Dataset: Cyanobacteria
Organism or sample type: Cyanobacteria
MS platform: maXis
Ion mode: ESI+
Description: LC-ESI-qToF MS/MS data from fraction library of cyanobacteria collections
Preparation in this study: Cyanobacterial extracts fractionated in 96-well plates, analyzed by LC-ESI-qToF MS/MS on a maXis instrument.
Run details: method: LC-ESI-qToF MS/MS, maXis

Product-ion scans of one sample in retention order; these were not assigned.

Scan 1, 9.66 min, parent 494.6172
S, above 50% of base peak	226.953	240.274	242.287	268.312	411.131	451.268	492.559
M, 10-50%	141.090	271.315	288.943	315.718	361.230	367.321	477.315

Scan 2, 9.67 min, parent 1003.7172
S, above 50% of base peak	659.285	660.286
M, 10-50%	661.288
W, below 10%	97.067	226.946	226.970	501.470	590.188	599.273	623.252	627.267	658.217	662.284	926.508

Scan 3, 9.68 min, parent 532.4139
S, above 50% of base peak	109.098	117.091	159.005	163.116	215.801	236.052	305.172	331.099	403.721	429.375	515.508	521.877	523.890	529.873

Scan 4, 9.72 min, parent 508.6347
S, above 50% of base peak	188.101	255.315	293.134	370.970	372.164	390.265	395.226	397.229	401.712	438.080	439.160	454.090	465.371	506.542

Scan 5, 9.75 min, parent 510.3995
S, above 50% of base peak	508.582
W, below 10%	190.986	256.295	267.087	306.894	325.159	397.228	476.302	499.359	499.855	508.153	508.307	508.373	508.666

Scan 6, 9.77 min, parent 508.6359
S, above 50% of base peak	148.186	226.949	232.127	270.309	301.229	308.892	328.273	377.211	439.153	451.258	455.890	465.327	499.347	506.918

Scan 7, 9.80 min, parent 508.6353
S, above 50% of base peak	185.136	226.956	270.313	329.258	371.166	400.823	506.557
M, 10-50%	221.117	268.304	288.922	335.180	397.230	439.156	439.238

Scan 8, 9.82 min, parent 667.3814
S, above 50% of base peak	254.156	362.924	423.252	465.221	493.214	503.245	521.277	548.235	549.282	559.252	566.290	567.288	576.267	649.290

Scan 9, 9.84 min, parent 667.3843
S, above 50% of base peak	465.229	503.242	549.284	566.288	567.289
M, 10-50%	421.241	422.247	521.290	522.295	550.292	575.261	593.278	594.281	649.296

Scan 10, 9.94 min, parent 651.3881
S, above 50% of base peak	503.243	549.286	559.269	560.267
M, 10-50%	423.247	459.223	550.289	566.286	567.300	577.280	587.258	588.266	633.303	634.310

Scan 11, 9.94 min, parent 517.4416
S, above 50% of base peak	115.112	449.184	515.363	515.623
M, 10-50%	183.207	226.955	263.131	321.858	378.941	382.128	405.368	433.224	460.394	491.046

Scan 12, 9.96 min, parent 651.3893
S, above 50% of base peak	559.270	560.274	633.307
M, 10-50%	473.233	485.231	503.249	549.283	561.276	587.265	588.267	605.282	634.309
W, below 10%	407.228	459.216

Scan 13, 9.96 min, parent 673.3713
S, above 50% of base peak	226.962	600.268	629.269	656.294
M, 10-50%	200.955	404.910	465.232	538.228	549.288	599.260	601.252	610.246	627.258	655.273

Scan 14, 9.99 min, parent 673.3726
S, above 50% of base peak	226.949	599.263	600.272	627.251	655.284
M, 10-50%	128.137	191.172	471.665	537.217	583.277	609.232	629.300	671.440	671.521

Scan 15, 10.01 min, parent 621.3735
S, above 50% of base peak	561.282
M, 10-50%	235.146	295.119	447.208	448.209	459.220	460.227	461.232	462.237	505.219	562.287	589.278	593.273	619.292

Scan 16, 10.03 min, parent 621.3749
S, above 50% of base peak	561.285	562.287
M, 10-50%	146.117	448.222	459.213	460.223	461.232	462.232	492.249	520.243	533.251	547.270	563.291	593.271

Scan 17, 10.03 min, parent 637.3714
S, above 50% of base peak	559.268
M, 10-50%	226.951	430.916	459.220	473.234	485.229	486.235	515.241	560.271	587.265	588.263	619.291	620.290
W, below 10%	575.404

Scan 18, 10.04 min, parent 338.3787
S, above 50% of base peak	321.314
M, 10-50%	107.083	113.095	128.109	135.115	184.167	212.199	221.227	235.894	240.229	254.249	268.265	303.304	304.308

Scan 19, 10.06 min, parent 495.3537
S, above 50% of base peak	158.962	226.951
M, 10-50%	137.158	157.082	193.241	242.285	282.244	360.318	364.916	425.469	479.270	479.532	489.482	492.551

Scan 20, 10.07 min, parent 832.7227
S, above 50% of base peak	495.299
M, 10-50%	494.563	496.300	497.311
W, below 10%	211.241	286.906	360.319	416.325	430.920	494.520	495.567	496.564	499.210	568.424

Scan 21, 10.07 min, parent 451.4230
S, above 50% of base peak	413.266	414.275
M, 10-50%	160.907	180.083	226.951	272.199	296.334	338.358	339.349	371.161	404.387	430.152	449.332

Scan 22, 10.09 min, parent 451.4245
S, above 50% of base peak	194.124	218.060	256.269	338.347	356.930	371.161	384.410	394.842	403.280	409.706	413.267	431.144	448.438	449.324

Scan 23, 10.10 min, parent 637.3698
S, above 50% of base peak	226.951	362.924	559.268	619.288
M, 10-50%	158.966	430.911	463.204	477.224	478.239	560.273	561.288	578.289	587.263	620.292

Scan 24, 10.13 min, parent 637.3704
S, above 50% of base peak	226.952	559.265
M, 10-50%	158.968	362.927	430.911	459.223	473.239	477.233	498.901	515.248	560.267	561.276	619.288	620.299

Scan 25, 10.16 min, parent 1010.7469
S, above 50% of base peak	673.298
M, 10-50%	226.951	674.300	675.308
W, below 10%	242.926	430.921	439.169	541.222	542.235	643.289	644.286	673.078	854.854	905.377

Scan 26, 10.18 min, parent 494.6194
S, above 50% of base peak	226.951	270.316	362.926	492.545
M, 10-50%	125.074	158.964	252.870	269.315	287.030	360.324	395.121	430.923	456.551	469.812

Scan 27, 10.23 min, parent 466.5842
S, above 50% of base peak	144.176	242.281
M, 10-50%	133.106	229.117	270.309	271.317	331.134	332.820	430.920	463.408	463.662	464.927

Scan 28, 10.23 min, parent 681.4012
S, above 50% of base peak	493.256	576.278	594.323	595.320
M, 10-50%	226.950	320.860	491.205	494.262	521.287	565.280	566.283	575.264	579.296	593.304

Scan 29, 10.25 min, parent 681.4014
S, above 50% of base peak	594.320
M, 10-50%	493.263	494.256	521.297	522.300	565.281	566.289	579.295	580.302	593.310	595.319	621.315	622.315	635.277

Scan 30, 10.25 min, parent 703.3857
S, above 50% of base peak	158.963	226.949	430.916	543.272	615.292	616.299
M, 10-50%	362.926	431.404	587.270	593.312	598.256	617.303	643.283	701.503

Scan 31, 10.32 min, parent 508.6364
S, above 50% of base peak	306.892	506.561
M, 10-50%	139.082	226.952	307.909	346.800	404.971	416.158	439.145	439.261	446.257	467.336	505.547	506.424

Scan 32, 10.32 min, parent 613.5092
S, above 50% of base peak	611.427	611.924
M, 10-50%	110.966	160.077	277.195	283.266	477.303	548.367	552.330	553.416	554.432	576.388	579.358	582.406

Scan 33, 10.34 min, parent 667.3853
S, above 50% of base peak	593.278
M, 10-50%	226.951	430.914	465.227	480.249	481.252	503.240	549.287	550.290	575.266	594.278	595.288	608.298	635.285

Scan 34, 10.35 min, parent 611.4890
S, above 50% of base peak	553.420
M, 10-50%	140.952	226.951	233.110	249.140	362.928	576.393	578.320	591.050	597.544	603.918	604.256	608.464	609.297

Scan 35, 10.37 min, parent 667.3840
S, above 50% of base peak	549.286	593.274	594.276
M, 10-50%	158.963	465.228	480.255	481.260	503.242	504.252	550.290	565.280	576.262	608.302	635.291

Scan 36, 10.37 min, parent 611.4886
S, above 50% of base peak	553.425	555.435
M, 10-50%	158.959	173.149	200.950	229.150	339.209	404.916	495.355	521.881	554.416	567.481	608.949	609.446

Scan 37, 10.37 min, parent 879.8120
S, above 50% of base peak	451.354	452.357
M, 10-50%	226.950	469.367	470.374
W, below 10%	118.122	306.891	336.933	354.225	399.131	453.366	471.376	477.178	661.290

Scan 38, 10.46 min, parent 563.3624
S, above 50% of base peak	435.253	447.219	461.232	535.273	535.298	536.273
M, 10-50%	226.951	362.928	430.912	433.204	433.237	434.243	462.240	507.274

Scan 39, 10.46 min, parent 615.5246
S, above 50% of base peak	555.438	556.441
M, 10-50%	226.949	557.448	611.926	612.425	612.928	613.345	613.441
W, below 10%	298.927	311.924	481.103	516.234	610.957

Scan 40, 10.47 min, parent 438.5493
S, above 50% of base peak	340.362	371.165
M, 10-50%	158.972	234.903	242.290	253.867	301.215	368.205	372.164	373.173	435.842	436.444

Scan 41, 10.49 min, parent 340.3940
S, above 50% of base peak	338.341
M, 10-50%	111.121	155.006	157.146	161.066	212.202	254.251	282.287	304.326	322.258
W, below 10%	88.078	100.075	241.122	321.321

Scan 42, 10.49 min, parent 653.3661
S, above 50% of base peak	226.952	520.750	570.777	571.780	645.301	651.314
M, 10-50%	69.074	362.924	491.211	521.255	535.264	600.781	614.277	614.354

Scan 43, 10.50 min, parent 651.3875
S, above 50% of base peak	226.952	520.749	533.250	534.261	534.735	534.789	577.271	644.292	644.789	645.279
M, 10-50%	435.218	492.209	563.259	571.281

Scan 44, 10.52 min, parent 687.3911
S, above 50% of base peak	509.194	527.203	541.222	542.239	611.273	642.275	643.287	685.430
M, 10-50%	253.138	411.261	413.945	427.247	559.269	683.515

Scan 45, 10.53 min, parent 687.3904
S, above 50% of base peak	509.202	527.204	542.230	642.280	643.284	644.289
M, 10-50%	226.954	483.212	510.204	528.201	541.216	559.267	641.279	685.441

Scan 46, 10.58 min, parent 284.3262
S, above 50% of base peak	99.969	107.054	150.019	168.823	207.211	216.920	222.007	233.161	238.194	240.880	263.918	266.288	282.142

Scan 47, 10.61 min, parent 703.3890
S, above 50% of base peak	226.951	362.921	430.911
M, 10-50%	158.967	294.937	471.249	498.190	498.899	566.886	587.267	599.251	615.278	616.294	699.475

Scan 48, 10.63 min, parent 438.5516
S, above 50% of base peak	371.162
M, 10-50%	57.900	141.072	185.888	186.222	226.960	242.281	290.729	339.927	346.777	374.198	390.176	408.276	436.192

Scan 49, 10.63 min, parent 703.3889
S, above 50% of base peak	226.950	430.915
M, 10-50%	158.964	362.923	529.224	543.276	544.274	549.288	598.245	615.258	617.282	657.257	675.314	701.471

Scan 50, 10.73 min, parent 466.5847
S, above 50% of base peak	158.961	196.986	227.943	264.930	265.960	310.802	362.869	385.177	427.266	463.261	463.401	464.291	464.401	464.431

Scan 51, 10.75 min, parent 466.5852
S, above 50% of base peak	125.021	143.097	158.965	213.880	226.955	235.103	242.290	306.134	352.794	374.818	381.986	463.292	464.282	465.079

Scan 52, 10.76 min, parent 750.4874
S, above 50% of base peak	226.951	709.377
M, 10-50%	402.679	430.905	710.376	711.381	711.553	712.378	712.503	746.849	747.847
W, below 10%	320.862	518.911	613.412

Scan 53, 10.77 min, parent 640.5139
S, above 50% of base peak	226.952	510.264	638.471
M, 10-50%	132.982	155.179	214.151	227.959	243.125	243.178	272.203	463.213	498.899	564.265	638.673

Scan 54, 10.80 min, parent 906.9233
S, above 50% of base peak	226.950
M, 10-50%	158.962	193.092	229.045	294.938	362.930	371.161	430.912	507.518	514.918	634.877	770.841	838.861	902.639

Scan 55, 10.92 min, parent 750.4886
S, above 50% of base peak	709.379	710.383
M, 10-50%	711.374	712.381	747.858
W, below 10%	226.950	284.810	362.918	453.279	615.449	693.341	694.354	694.451	695.374

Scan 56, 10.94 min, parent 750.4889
S, above 50% of base peak	709.378	710.381	711.378
M, 10-50%	712.382
W, below 10%	158.960	226.949	320.865	362.921	693.341	694.337	696.363	702.868	713.386	746.846

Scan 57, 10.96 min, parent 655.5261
S, above 50% of base peak	595.432
M, 10-50%	226.948	243.944	286.231	456.832	535.415	596.438	597.441	653.300	653.847
W, below 10%	92.006	247.171	379.918	452.816

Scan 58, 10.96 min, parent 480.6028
S, above 50% of base peak	158.971	225.125	226.953	243.938	256.272	274.106	276.946	320.862	365.965	409.234	439.144	441.290	477.289	477.489

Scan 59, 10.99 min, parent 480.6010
S, above 50% of base peak	228.259	243.934	290.838	343.129	382.263	410.333	411.039	412.998	441.294	442.298	445.757	472.152
M, 10-50%	478.494

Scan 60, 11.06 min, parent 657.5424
S, above 50% of base peak	597.451
M, 10-50%	537.437	598.452	599.455
W, below 10%	214.155	226.953	302.234	388.851	456.841	595.429	596.440	653.798	654.297	655.462

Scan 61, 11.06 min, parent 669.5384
S, above 50% of base peak	226.952	430.911	667.493
M, 10-50%	283.264	294.942	301.211	311.290	313.295	326.217	362.863	362.925	610.381	666.468	667.612

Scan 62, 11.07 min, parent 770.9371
S, above 50% of base peak	226.951
M, 10-50%	119.082	158.963	362.927	430.912	473.066	498.896	499.912	549.114	566.890	605.164	634.881	635.884	702.860

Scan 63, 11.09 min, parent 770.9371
S, above 50% of base peak	226.950
M, 10-50%	90.977	107.906	158.962	200.957	227.952	362.927	417.014	430.912	473.073	498.905	566.883	634.878	767.520

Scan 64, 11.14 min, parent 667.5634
S, above 50% of base peak	226.951
M, 10-50%	134.122	158.966	226.990	272.203	294.942	362.928	430.913	498.901	555.441	609.490	664.444	665.468	665.542

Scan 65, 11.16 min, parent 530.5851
S, above 50% of base peak	226.952
M, 10-50%	158.967	175.154	254.288	298.977	362.919	379.336	393.214	430.928	439.775	498.908	527.339	527.628	528.557

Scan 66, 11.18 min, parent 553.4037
S, above 50% of base peak	497.278
M, 10-50%	226.951	228.228	498.285	508.545	509.551
W, below 10%	252.874	351.043	438.314	441.210	442.222	499.277	510.553	551.358

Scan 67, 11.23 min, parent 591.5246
S, above 50% of base peak	252.872	343.841	497.274	588.550	589.391
M, 10-50%	184.889	243.947	254.297	294.934	385.172	441.315	454.838	456.829	492.510

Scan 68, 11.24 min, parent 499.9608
S, above 50% of base peak	226.951
M, 10-50%	158.961	184.888	362.926	430.925	496.573	497.344
W, below 10%	184.918	207.934	251.229	320.866	342.301	372.181	498.236

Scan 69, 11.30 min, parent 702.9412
S, above 50% of base peak	226.951	430.914
M, 10-50%	158.963	289.100	362.926	431.920	498.902	566.886	699.498
W, below 10%	147.112	294.941	345.160	634.874	669.471

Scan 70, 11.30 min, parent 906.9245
S, above 50% of base peak	226.952
M, 10-50%	158.963	227.951	242.927	362.928	430.908	498.898	566.887	634.878	702.859	770.851	838.853
W, below 10%	228.961	320.856

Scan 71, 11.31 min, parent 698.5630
S, above 50% of base peak	226.951
M, 10-50%	158.965	298.277	430.914	498.903	566.893	634.881
W, below 10%	120.867	147.999	200.947	217.925	261.047	669.966	697.014

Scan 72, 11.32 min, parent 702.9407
S, above 50% of base peak	226.951	430.912
M, 10-50%	158.964	294.936	362.926	498.913	566.889	698.998	699.491	701.393
W, below 10%	292.014	362.137	432.930	634.865

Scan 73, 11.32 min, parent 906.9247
S, above 50% of base peak	226.952	634.869
M, 10-50%	216.927	294.940	362.924	369.171	371.193	402.373	430.918	498.894	631.253	702.859	770.852	838.843

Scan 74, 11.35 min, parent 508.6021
S, above 50% of base peak	256.264	284.294	285.294	371.159
M, 10-50%	158.969	226.945	233.074	257.268	284.327	355.376	372.159	425.654	464.529	506.556

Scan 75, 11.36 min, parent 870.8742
S, above 50% of base peak	226.952
M, 10-50%	158.963	294.997	377.165	420.877	430.914	533.247	566.884	593.276	594.262	702.858	796.323	830.292	868.569

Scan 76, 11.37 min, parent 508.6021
S, above 50% of base peak	226.951	256.263	270.314	371.163	506.524
M, 10-50%	158.966	222.186	244.928	284.296	439.155	442.881	474.323	505.346	505.514

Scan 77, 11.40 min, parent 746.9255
S, above 50% of base peak	709.380
M, 10-50%	710.383	711.375
W, below 10%	158.968	226.951	242.926	521.243	653.317	693.354	694.358	695.346	710.676	744.825	745.415

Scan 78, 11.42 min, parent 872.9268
S, above 50% of base peak	226.950
M, 10-50%	158.967	362.924	430.919	443.329	498.895	566.888	594.270	596.271	634.878	702.860	815.680	869.719
W, below 10%	522.606

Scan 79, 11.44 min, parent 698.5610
S, above 50% of base peak	226.950	430.913	498.898	566.889
M, 10-50%	158.962	216.920	227.959	265.136	355.904	362.924	634.872	695.477	696.002	696.649

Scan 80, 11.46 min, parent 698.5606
S, above 50% of base peak	226.951
M, 10-50%	158.965	362.922	430.912	498.911	566.887	634.882	669.454	696.006	696.648
W, below 10%	214.151	294.934	357.142	535.601

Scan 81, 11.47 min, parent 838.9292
S, above 50% of base peak	226.950	362.923	702.865
M, 10-50%	158.962	227.952	430.910	432.917	498.900	566.885	572.344	601.457	634.876	698.507	770.846

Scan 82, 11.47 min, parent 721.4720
S, above 50% of base peak	621.304
M, 10-50%	226.952	447.250	549.283	593.278	605.310	622.312	623.314	685.438	718.810	719.489	719.819	721.462
W, below 10%	447.911

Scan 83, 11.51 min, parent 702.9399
S, above 50% of base peak	226.952	430.914
M, 10-50%	158.965	294.942	362.927	431.914	498.909	499.905	566.894	634.873	698.990	699.491	699.999	700.512

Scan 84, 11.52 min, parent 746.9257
S, above 50% of base peak	709.382
M, 10-50%	710.385	711.380
W, below 10%	226.958	227.963	236.125	310.913	327.236	364.968	447.918	653.313	693.349	743.443	744.840

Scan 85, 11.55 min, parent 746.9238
S, above 50% of base peak	709.380
M, 10-50%	710.381	711.383
W, below 10%	97.014	132.989	433.275	494.568	523.594	524.148	683.726	693.341	694.349	744.830	745.018

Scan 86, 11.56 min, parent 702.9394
S, above 50% of base peak	226.951	430.912
M, 10-50%	158.962	362.924	498.902	555.394	566.889	669.962	698.995	699.492	699.986	700.489	701.393
W, below 10%	319.237

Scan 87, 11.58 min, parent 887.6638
S, above 50% of base peak	226.954	609.274
M, 10-50%	158.963	498.897	548.245	549.252	550.255	559.235	591.259	608.262	610.271	611.273	884.735	884.815

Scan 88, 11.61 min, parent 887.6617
S, above 50% of base peak	609.271
M, 10-50%	158.964	226.952	362.926	494.564	503.245	548.239	549.246	557.705	591.262	592.264	608.263	610.276	611.272

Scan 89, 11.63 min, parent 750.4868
S, above 50% of base peak	709.380	711.379
M, 10-50%	158.962	710.384	712.383	746.844	747.842
W, below 10%	226.952	354.372	494.566	709.535	713.384	747.604	750.498

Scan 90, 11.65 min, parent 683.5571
S, above 50% of base peak	623.465	624.470
M, 10-50%	123.118	158.962	161.145	214.153	226.954	242.924	298.742	430.086	447.901	498.899	566.962	625.463

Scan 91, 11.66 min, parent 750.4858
S, above 50% of base peak	709.379
M, 10-50%	710.383	711.380	747.852
W, below 10%	158.961	226.952	355.103	496.566	549.181	683.508	712.377	713.424	746.841	747.593
